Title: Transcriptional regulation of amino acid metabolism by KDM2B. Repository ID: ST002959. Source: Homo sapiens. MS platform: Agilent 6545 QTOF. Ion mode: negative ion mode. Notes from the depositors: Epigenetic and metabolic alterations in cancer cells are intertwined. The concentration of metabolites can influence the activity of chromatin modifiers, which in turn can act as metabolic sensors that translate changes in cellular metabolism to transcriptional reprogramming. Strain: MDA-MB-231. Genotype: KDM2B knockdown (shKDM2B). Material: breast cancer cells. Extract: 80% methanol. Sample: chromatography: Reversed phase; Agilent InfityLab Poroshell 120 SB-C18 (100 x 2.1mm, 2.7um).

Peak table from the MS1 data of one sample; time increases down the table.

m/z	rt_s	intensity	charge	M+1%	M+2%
439.1192	880	3.5e4	-	-	-
285.2072	880	8.5e4	1	16	-
593.0430	880	6.2e4	-	-	-
489.0169	880	6.2e4	-	-	-
351.0481	880	5.3e4	-	-	-
663.0287	880	5.0e4	-	-	-
267.0103	880	4.6e4	-	-	-
321.2103	880	4.1e4	-	-	-
739.0595	880	3.6e4	-	-	-
471.0082	881	8.5e4	-	-	-
561.0176	881	7.4e4	-	-	-
659.0531	881	3.7e4	-	-	-
313.2384	882	9.5e4	1	24	-
565.0485	882	8.9e4	-	-	-
433.0111	882	6.9e4	-	-	-
507.0262	882	6.3e4	-	-	-
423.2402	882	6.3e4	-	-	-
397.1082	882	4.8e4	-	-	-
353.1360	883	5.6e4	-	-	-
571.0222	883	4.5e4	-	-	-
253.0104	883	3.9e4	-	-	-
287.2234	883	8.7e4	-	-	-
419.0133	883	5.9e4	-	-	-
287.1218	884	2.5e5	-	-	-
475.0014	884	6.3e4	-	-	-
103.0230	885	9.6e4	-	-	-
615.0069	885	7.4e4	-	-	-
488.9993	885	6.3e4	-	-	-
627.0261	885	4.0e4	-	-	-
543.0264	886	6.4e4	-	-	-
430.9947	886	6.4e4	-	-	-
533.0416	887	8.1e4	-	-	-
531.0276	887	7.9e4	-	-	-
501.0372	887	7.5e4	-	-	-
470.9891	887	6.3e4	-	-	-
509.0054	887	6.0e4	-	-	-
348.0601	887	5.1e4	-	-	-
635.0147	887	5.0e4	-	-	-
621.0370	887	4.8e4	-	-	-
283.1917	888	9.0e4	1	20	-
502.9952	888	7.0e4	-	-	-
163.0388	888	6.8e4	-	-	-
475.0211	888	6.0e4	-	-	-
351.0088	888	5.7e4	-	-	-
329.1973	888	5.2e4	-	-	-
384.9922	888	4.0e4	-	-	-
465.0180	888	8.2e4	-	-	-
571.0216	888	6.5e4	-	-	-
743.0346	888	5.0e4	-	-	-
634.0406	888	3.9e4	-	-	-
357.2281	889	2.2e5	1	23	-
629.0252	890	9.0e4	-	-	-
497.0054	890	7.1e4	-	-	-
591.0279	890	6.8e4	-	-	-
607.0208	890	5.9e4	-	-	-
639.0276	890	3.9e4	-	-	-
613.0318	890	7.1e4	-	-	-
711.0279	890	6.1e4	-	-	-
418.9957	890	5.7e4	-	-	-
545.0240	890	5.7e4	-	-	-
410.9879	890	4.9e4	-	-	-
201.1491	890	4.3e4	-	-	-
396.9908	890	4.1e4	-	-	-
667.0222	890	3.4e4	-	-	-
697.0497	891	7.0e4	-	-	-
488.9989	891	5.8e4	-	-	-
403.0021	891	4.8e4	-	-	-
394.9958	892	3.9e4	-	-	-
191.9315	892	3.5e4	-	-	-
647.0549	892	7.5e4	-	-	-
249.1529	892	6.3e4	-	-	-
627.0489	892	6.0e4	-	-	-
479.0141	892	5.4e4	-	-	-
160.9754	892	5.2e4	-	-	-
625.0519	892	4.5e4	-	-	-
343.2131	892	4.4e4	-	-	-
631.0215	892	6.3e4	-	-	-
511.1401	892	3.9e4	-	-	-
701.0226	893	7.2e4	-	-	-
693.0392	893	6.5e4	-	-	-
543.0083	893	5.9e4	-	-	-
285.1261	893	2.5e5	1	17	-
513.0182	893	7.0e4	-	-	-
459.0085	893	4.8e4	-	-	-
681.0171	893	3.8e4	-	-	-
715.0408	894	7.0e4	1	26	-
540.9919	894	6.0e4	-	-	-
311.2234	894	5.5e4	-	-	-
725.0438	894	4.4e4	-	-	-
623.0359	894	4.2e4	-	-	-
615.0483	894	1.0e5	-	-	-
683.0331	894	8.0e4	-	-	-
557.0245	894	6.6e4	-	-	-
464.9994	894	6.1e4	-	-	-
343.1587	894	5.3e4	-	-	-
659.0149	894	4.9e4	-	-	-
374.9893	894	3.7e4	-	-	-
687.0052	895	5.5e4	-	-	-
511.0021	895	5.3e4	-	-	-
673.0316	895	4.6e4	-	-	-
435.0068	896	4.9e4	-	-	-
370.9951	896	4.4e4	-	-	-
603.0278	896	3.9e4	-	-	-
173.0270	896	1.5e5	-	-	-
341.1792	896	1.1e5	-	-	-
669.0164	896	8.4e4	-	-	-
565.0122	896	8.4e4	-	-	-
393.0983	896	8.3e4	-	-	-
575.0157	896	5.8e4	-	-	-
553.0121	896	5.5e4	-	-	-
645.0389	896	5.3e4	-	-	-
353.1798	896	4.8e4	-	-	-
301.0122	896	4.6e4	-	-	-
729.0550	896	4.3e4	-	-	-
622.9948	896	3.8e4	-	-	-
334.9955	896	3.7e4	-	-	-
502.9952	897	5.9e4	-	-	-
471.0082	897	5.6e4	-	-	-
377.2574	897	3.5e4	-	-	-
478.9960	898	5.3e4	-	-	-
466.9957	899	5.2e4	-	-	-
495.0275	899	4.6e4	-	-	-
162.9816	899	7.5e4	-	-	-
565.0483	899	6.5e4	-	-	-
394.9953	899	3.8e4	-	-	-
333.0793	900	1.1e5	-	-	-
206.0495	900	1.0e5	-	-	-
184.9832	900	6.6e4	-	-	-
541.0120	900	5.8e4	-	-	-
647.0136	900	5.4e4	-	-	-
584.9989	900	5.1e4	-	-	-
535.0208	900	5.0e4	-	-	-
463.0213	900	4.8e4	-	-	-
385.0112	900	4.1e4	-	-	-
311.1324	900	1.2e5	-	-	-
511.0210	900	5.9e4	-	-	-
593.0438	900	5.4e4	-	-	-
411.0077	900	5.2e4	-	-	-
497.0247	901	5.3e4	-	-	-
649.0104	901	4.3e4	-	-	-
531.0077	901	6.0e4	-	-	-
543.0083	901	5.3e4	-	-	-
243.1964	902	3.8e4	-	-	-
615.0073	902	5.8e4	-	-	-
500.9986	902	5.8e4	-	-	-
351.1851	902	5.4e4	-	-	-
571.0214	902	5.2e4	-	-	-
489.0169	902	4.8e4	-	-	-
593.0255	903	4.9e4	-	-	-
445.0107	903	4.8e4	-	-	-
395.0133	903	3.4e4	-	-	-
273.2075	903	3.3e4	-	-	-
609.0191	903	4.3e4	-	-	-
241.1811	903	4.0e4	-	-	-
287.2234	904	7.0e4	1	24	-
418.9962	904	5.0e4	-	-	-
761.0252	904	4.3e4	-	-	-
729.0179	904	4.3e4	-	-	-
789.0563	904	3.3e4	-	-	-
533.0044	905	6.6e4	-	-	-
733.0290	905	6.0e4	1	24	-
561.0176	905	5.9e4	-	-	-
511.0020	905	5.6e4	-	-	-
635.0152	905	4.4e4	-	-	-
627.0496	905	4.2e4	-	-	-
384.9926	905	3.6e4	-	-	-
374.9896	905	3.4e4	-	-	-
269.1311	906	2.8e5	1	18	-
647.0136	906	6.1e4	-	-	-
545.0239	906	5.2e4	-	-	-
709.0499	906	3.8e4	-	-	-
427.0019	906	3.7e4	-	-	-
498.2909	906	1.6e5	1	28	-
345.1679	906	6.6e4	-	-	-
695.0341	906	4.3e4	-	-	-
639.0268	906	3.6e4	-	-	-
470.9891	907	3.9e4	-	-	-
403.0212	907	3.5e4	-	-	-
215.1650	908	2.6e5	1	12	-
285.2072	908	1.3e5	1	17	-
483.1089	908	6.9e4	1	32	-
547.0025	908	5.3e4	-	-	-
488.9989	908	4.6e4	-	-	-
464.9994	908	4.4e4	-	-	-
525.0180	908	4.3e4	-	-	-
757.0496	908	4.1e4	-	-	-
793.0302	908	4.0e4	-	-	-
161.0445	908	4.6e4	-	-	-
625.0101	908	3.6e4	-	-	-
343.2131	909	2.2e5	1	24	-
561.0177	909	5.3e4	-	-	-
243.1965	910	9.5e4	-	-	-
483.0083	910	6.5e4	-	-	-
595.0415	910	5.1e4	-	-	-
497.0242	910	5.0e4	-	-	-
539.1136	911	6.7e4	-	-	-
655.0000	911	5.1e4	-	-	-
751.0187	911	4.8e4	-	-	-
825.0378	911	4.1e4	-	-	-
461.0797	911	1.9e5	1	30	30
